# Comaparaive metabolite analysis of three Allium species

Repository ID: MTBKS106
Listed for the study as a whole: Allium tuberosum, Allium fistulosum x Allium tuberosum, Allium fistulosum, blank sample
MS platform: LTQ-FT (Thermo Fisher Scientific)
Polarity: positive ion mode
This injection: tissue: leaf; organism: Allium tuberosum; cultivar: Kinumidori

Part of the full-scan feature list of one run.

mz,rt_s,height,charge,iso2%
308.001,2859,4.1e4,-,-
738.511,2861,7.5e4,-,-
554.169,2861,5.9e4,-,-
378.029,2861,4.7e4,-,-
465.121,2861,3.2e4,-,-
379.039,2862,1.3e5,-,-
621.273,2862,4.7e4,-,-
540.147,2862,3.7e4,-,-
818.918,2862,1.9e4,-,-
556.165,2862,1.8e4,-,-
981.271,2864,3.5e4,-,-
758.557,2864,3.4e4,-,-
613.177,2864,2.8e4,-,-
315.093,2864,2.8e4,-,-
617.411,2864,2.1e4,-,-
1151.795,2864,1.9e4,-,-
236.184,2866,1.1e5,-,-
602.420,2866,7.0e4,-,-
445.121,2866,2.9e4,-,-
541.284,2866,1.9e4,-,-
568.194,2867,1.3e5,-,-
617.423,2867,1.2e5,1,-
600.421,2867,5.4e4,-,-
611.159,2867,4.6e4,-,-
345.283,2867,3.8e4,-,-
371.156,2867,2.8e4,-,-
642.201,2867,2.1e4,-,-
464.125,2869,5.1e4,-,-
1111.134,2869,3.1e4,2,-
615.407,2869,2.3e4,-,-
463.115,2869,1.8e4,-,-
601.417,2870,1.4e5,-,-
685.191,2870,7.6e4,-,-
602.441,2870,3.1e4,-,-
1495.715,2872,2.2e4,-,-
1110.632,2873,2.7e4,1,-
470.358,2873,2.2e4,-,-
570.190,2873,2.2e4,-,-
547.085,2873,1.9e4,-,-
378.029,2875,5.2e4,-,-
327.272,2875,3.0e4,-,-
601.437,2877,6.6e4,-,-
380.028,2877,3.1e4,-,-
372.102,2877,2.6e4,-,-
464.139,2880,1.3e5,-,-
583.417,2880,6.8e4,1,-
371.156,2880,2.5e4,-,-
464.146,2880,2.1e4,-,-
641.574,2882,2.1e4,-,-
785.592,2883,2.1e4,-,-
925.277,2883,2.0e4,-,-
373.099,2883,1.9e4,-,-
599.401,2883,1.9e4,-,-
702.202,2888,2.3e4,-,-
667.166,2888,2.2e4,-,-
371.102,2890,8.0e4,-,-
538.142,2890,3.5e4,-,-
327.272,2890,3.3e4,-,-
445.176,2890,2.2e4,-,-
379.039,2891,1.3e5,-,-
612.170,2891,1.1e5,-,-
445.121,2891,3.1e4,-,-
865.272,2891,2.2e4,1,-
938.292,2891,2.0e4,-,-
539.149,2893,1.3e5,1,-
810.439,2893,3.3e4,-,-
539.139,2893,3.0e4,1,-
382.030,2893,3.0e4,-,-
856.528,2893,2.5e4,-,-
1210.713,2893,2.0e4,-,-
297.083,2893,1.9e4,-,-
1124.727,2893,1.9e4,-,-
611.159,2895,5.3e4,1,-
383.259,2895,3.0e4,-,-
541.284,2895,2.5e4,-,-
568.184,2895,2.3e4,-,-
792.249,2895,2.0e4,-,-
470.359,2895,1.9e4,-,-
464.125,2896,5.2e4,-,-
521.138,2898,6.7e4,-,-
381.037,2898,5.2e4,-,-
1124.651,2898,3.8e4,-,-
541.146,2898,1.8e4,-,-
249.206,2900,2.5e4,-,-
628.185,2901,3.7e4,-,-
810.373,2903,2.1e4,-,-
641.575,2903,2.0e4,-,-
754.543,2904,4.6e4,-,-
810.941,2904,3.4e4,-,-
852.253,2904,2.3e4,-,-
756.559,2904,1.9e4,-,-
463.114,2904,1.9e4,-,-
1066.245,2906,5.4e4,3,-
465.122,2908,2.8e4,1,-
1079.229,2908,2.7e4,3,-
470.359,2908,2.3e4,-,-
556.175,2909,1.0e5,-,-
538.158,2909,5.8e4,-,-
651.413,2909,4.9e4,-,-
686.451,2909,3.8e4,-,-
568.430,2909,2.3e4,-,-
714.510,2911,2.9e4,-,-
755.546,2911,2.6e4,-,-
1067.916,2911,2.4e4,-,-
280.249,2911,2.3e4,-,-
740.526,2911,2.2e4,-,-
1066.544,2911,1.9e4,3,-
772.481,2913,6.4e4,1,-
327.272,2913,2.9e4,-,-
382.030,2913,2.6e4,-,-
628.209,2914,2.5e4,-,-
577.105,2914,1.8e4,-,-
568.184,2916,2.4e4,-,-
818.418,2916,2.2e4,2,-
702.231,2916,1.8e4,-,-
236.185,2918,9.7e4,-,-
814.528,2918,3.5e4,-,-
758.546,2918,1.9e4,-,-
522.137,2919,1.8e4,-,-
463.138,2921,1.3e5,-,-
371.102,2921,8.2e4,-,-
235.178,2921,7.4e4,-,-
466.129,2921,6.7e4,-,-
309.998,2921,4.0e4,-,-
614.166,2921,3.1e4,-,-
520.146,2921,2.9e4,-,-
565.407,2921,2.1e4,-,-
697.457,2923,3.0e4,-,-
743.196,2923,2.8e4,-,-
815.218,2923,2.7e4,-,-
667.166,2923,2.2e4,-,-
235.182,2924,1.0e5,-,-
686.191,2924,4.2e4,-,-
551.427,2924,2.9e4,-,-
642.201,2924,2.4e4,-,-
811.406,2926,3.2e4,-,-
593.149,2926,2.4e4,-,-
541.146,2926,1.9e4,-,-
537.143,2928,1.2e5,-,-
464.125,2928,5.8e4,-,-
308.001,2928,4.7e4,-,-
445.121,2928,3.1e4,-,-
611.181,2928,2.5e4,-,-
716.527,2928,2.0e4,-,-
379.040,2929,1.3e5,1,-
1254.547,2929,2.0e4,-,-
1126.696,2929,1.8e4,-,-
924.277,2931,2.7e4,-,-
810.891,2931,1.9e4,-,-
650.442,2933,4.5e4,-,-
380.029,2933,3.2e4,-,-
865.273,2933,2.2e4,1,-
1139.623,2936,4.6e4,-,-
519.133,2936,4.5e4,-,-
382.030,2936,3.5e4,-,-
1123.721,2936,2.7e4,-,-
271.556,2936,2.4e4,-,-
465.122,2937,3.5e4,-,-
1125.650,2937,1.9e4,-,-
818.919,2937,1.8e4,-,-
716.572,2939,2.9e4,1,-
871.188,2939,2.5e4,1,-
467.126,2939,2.3e4,-,-
520.140,2941,8.5e4,-,-
308.001,2941,4.7e4,-,-
595.157,2941,3.4e4,-,-
537.167,2941,2.9e4,-,-
1253.543,2941,2.6e4,-,-
463.139,2942,1.2e5,-,-
628.186,2944,3.8e4,-,-
609.243,2944,2.0e4,-,-
345.283,2945,2.9e4,-,-
264.091,2945,2.1e4,-,-
1101.666,2945,2.0e4,-,-
378.029,2947,6.2e4,-,-
309.999,2947,3.8e4,-,-
371.102,2948,7.9e4,-,-
1140.627,2948,3.3e4,-,-
810.390,2948,2.5e4,2,-
249.207,2948,2.0e4,-,-
463.144,2950,4.8e4,-,-
687.187,2950,3.3e4,-,-
308.001,2951,4.3e4,-,-
660.427,2953,9.0e4,1,-
702.475,2953,7.8e4,1,-
389.113,2953,3.9e4,-,-
781.539,2954,1.0e5,-,-
465.123,2954,3.7e4,-,-
1133.756,2954,2.1e4,-,-
780.610,2954,1.9e4,-,-
613.168,2957,9.1e4,-,-
594.159,2957,5.3e4,-,-
371.157,2958,3.1e4,-,-
1389.901,2960,2.3e4,-,-
782.591,2961,4.7e4,1,-
628.209,2963,2.7e4,-,-
802.543,2963,2.2e4,-,-
236.184,2964,1.3e5,-,-
464.126,2964,5.6e4,-,-
818.517,2964,3.4e4,-,-
783.550,2964,2.9e4,-,-
264.091,2964,1.8e4,-,-
1110.636,2966,3.3e4,-,-
236.184,2968,1.3e5,-,-
601.448,2968,3.5e4,-,-
519.149,2968,2.4e4,-,-
1111.137,2970,4.9e4,-,-
309.999,2970,4.3e4,-,-
554.196,2970,1.9e4,-,-
783.563,2971,5.9e4,-,-
409.275,2971,4.0e4,-,-
714.511,2971,1.9e4,-,-
1390.908,2971,1.9e4,-,-
601.417,2973,1.3e5,1,13
610.298,2973,4.3e4,-,-
389.113,2973,3.6e4,-,-
1139.699,2973,3.5e4,-,-
1389.784,2973,3.0e4,-,-
613.178,2973,2.5e4,1,-
1380.986,2973,2.5e4,-,-
1123.725,2973,2.1e4,-,-
617.424,2974,1.4e5,-,-
308.001,2974,4.6e4,-,-
465.136,2974,4.2e4,-,-
465.123,2974,4.0e4,1,-
1111.637,2974,3.1e4,-,-
1226.712,2974,3.0e4,-,-
600.424,2974,2.2e4,-,-
655.380,2974,2.0e4,-,-
867.420,2975,4.9e4,-,-
602.442,2975,2.9e4,-,-
599.429,2975,2.4e4,-,-
1112.137,2975,2.0e4,-,-
782.610,2975,1.8e4,1,-
373.099,2977,2.1e4,-,-
618.427,2978,5.7e4,-,-
599.402,2978,5.3e4,1,-
1095.870,2978,2.0e4,-,-
600.415,2980,9.6e4,-,-
780.490,2980,3.3e4,-,-
785.582,2980,2.4e4,-,-
581.402,2981,2.1e4,-,-
576.107,2981,1.9e4,-,-
583.418,2982,8.6e4,1,-
345.283,2982,2.5e4,-,-
816.219,2982,2.0e4,-,-
1133.754,2984,2.7e4,-,-
465.121,2984,2.1e4,-,-
1092.850,2985,1.2e5,-,-
1390.853,2985,9.9e4,1,28
309.998,2985,4.1e4,-,-
1094.861,2985,3.6e4,-,-
1225.708,2985,3.0e4,-,-
1367.858,2985,2.3e4,-,-
519.195,2985,2.2e4,-,-
609.314,2985,1.9e4,-,-
695.345,2987,8.2e4,1,-
308.001,2987,3.8e4,-,-
679.371,2987,2.7e4,-,-
403.234,2987,2.3e4,-,-
781.579,2988,7.3e4,1,-
781.534,2990,7.6e4,-,-
783.551,2990,2.5e4,-,-
1092.811,2990,1.9e4,-,-
463.108,2990,1.8e4,-,-
612.180,2990,1.8e4,-,-
1093.853,2991,8.7e4,-,-
783.596,2991,3.0e4,-,-
852.256,2991,2.1e4,-,-
371.102,2992,8.7e4,-,-
389.113,2992,2.5e4,-,-
464.126,2994,5.2e4,-,-
465.122,2994,2.5e4,-,-
629.207,2995,2.0e4,-,-
308.001,2997,4.7e4,-,-
799.164,2998,2.0e4,-,-
810.403,3000,5.2e4,-,-
576.107,3000,2.5e4,-,-
467.126,3001,2.5e4,-,-
311.996,3001,2.2e4,-,-
264.091,3001,1.9e4,-,-
889.241,3001,1.8e4,-,-
680.490,3003,4.6e4,-,-
1139.732,3003,1.8e4,1,-
756.542,3004,5.0e4,-,-
380.029,3004,3.4e4,-,-
445.122,3004,3.2e4,-,-
1388.780,3004,3.1e4,-,-
810.942,3004,2.1e4,-,-
615.395,3004,2.0e4,1,-
638.443,3005,6.2e4,1,-
811.406,3005,2.2e4,-,-
235.183,3007,9.4e4,-,-
616.411,3007,4.7e4,-,-
464.139,3008,1.2e5,-,-
1389.902,3008,2.2e4,-,-
628.186,3011,4.1e4,-,-
465.123,3011,2.4e4,-,-
615.408,3013,1.3e5,-,-
826.528,3013,7.3e4,1,-
784.483,3013,5.1e4,1,-
309.999,3013,4.3e4,-,-
633.419,3013,3.5e4,-,-
466.133,3013,2.3e4,-,-
612.159,3013,2.2e4,-,-
1110.636,3016,2.1e4,-,-
389.113,3016,1.9e4,-,-
601.417,3017,3.1e4,1,-
570.460,3017,2.5e4,-,-
1209.713,3017,2.3e4,-,-
760.581,3017,1.9e4,-,-
379.040,3018,1.3e5,-,-
236.185,3018,1.1e5,-,-
1103.713,3020,2.5e4,-,-
810.390,3021,2.1e4,-,-
1380.990,3021,1.9e4,-,-
465.136,3023,2.7e4,-,-
271.556,3023,2.2e4,-,-
376.046,3026,7.5e4,-,-
379.040,3027,1.2e5,-,-
235.183,3027,9.8e4,-,-
1388.900,3027,2.4e4,-,-
1111.137,3029,3.2e4,-,-
872.188,3029,2.1e4,-,-
757.579,3030,2.2e4,-,-
1366.851,3033,4.9e4,-,-
519.149,3033,2.1e4,-,-
382.031,3034,3.3e4,-,-
687.188,3034,2.9e4,-,-
704.199,3034,1.9e4,-,-
1142.670,3039,3.1e4,-,-
593.161,3040,1.2e5,1,-
381.037,3040,5.5e4,-,-
628.186,3040,4.1e4,-,-
667.166,3040,2.6e4,-,-
555.168,3040,2.3e4,-,-
628.218,3040,1.9e4,-,-
741.200,3042,7.5e4,-,-
668.180,3042,6.3e4,-,-
743.197,3042,3.4e4,-,-
577.106,3042,2.6e4,-,-
669.177,3043,4.7e4,-,-
1140.704,3043,2.4e4,-,-
939.294,3043,2.1e4,-,-
794.515,3043,2.1e4,-,-
818.417,3043,2.0e4,-,-
756.543,3045,6.9e4,1,-
758.563,3045,5.4e4,-,-
780.529,3046,8.3e4,-,-
786.607,3046,4.0e4,-,-
1069.852,3046,3.5e4,1,-
702.202,3048,3.0e4,-,-
1364.779,3048,2.5e4,1,-
1119.737,3048,2.2e4,-,-
1364.842,3049,1.1e5,-,-
816.991,3049,2.7e4,-,-
817.216,3049,1.9e4,-,-
389.113,3050,1.8e4,-,-
811.405,3052,2.1e4,-,-
311.996,3052,2.0e4,-,-
538.142,3053,3.0e4,-,-
464.132,3053,2.0e4,-,-
641.575,3053,1.9e4,-,-
1365.845,3055,8.6e4,-,-
557.174,3055,2.8e4,-,-
628.185,3056,5.0e4,-,-
522.137,3056,2.0e4,-,-
673.436,3061,5.1e4,1,-
757.545,3061,3.1e4,1,-
732.442,3061,2.5e4,-,-
787.610,3061,2.2e4,-,-
556.166,3061,2.0e4,-,-
810.390,3061,1.9e4,2,-
748.417,3061,1.8e4,-,-
691.446,3062,1.3e5,1,-
726.484,3062,8.0e4,1,-
309.999,3062,5.2e4,-,-
336.327,3062,3.2e4,-,-
1317.740,3064,5.6e4,1,-
570.460,3064,2.3e4,-,-
691.430,3064,1.8e4,-,-
583.417,3065,5.4e4,1,-
747.414,3065,5.3e4,-,-
731.438,3065,5.0e4,-,-
740.500,3065,2.3e4,-,-
962.618,3065,2.0e4,-,-
1164.649,3065,1.8e4,2,-
630.205,3067,2.9e4,-,-
379.040,3068,1.3e5,1,-
371.102,3070,6.9e4,-,-
236.185,3071,1.3e5,-,-
1068.848,3071,5.3e4,-,-
778.235,3071,4.6e4,-,-
742.200,3071,4.4e4,-,-
658.514,3071,2.3e4,-,-
618.425,3073,5.0e4,-,-
781.579,3073,2.4e4,-,-
782.593,3073,2.0e4,-,-
601.428,3074,8.3e4,1,-
616.411,3074,3.6e4,1,-
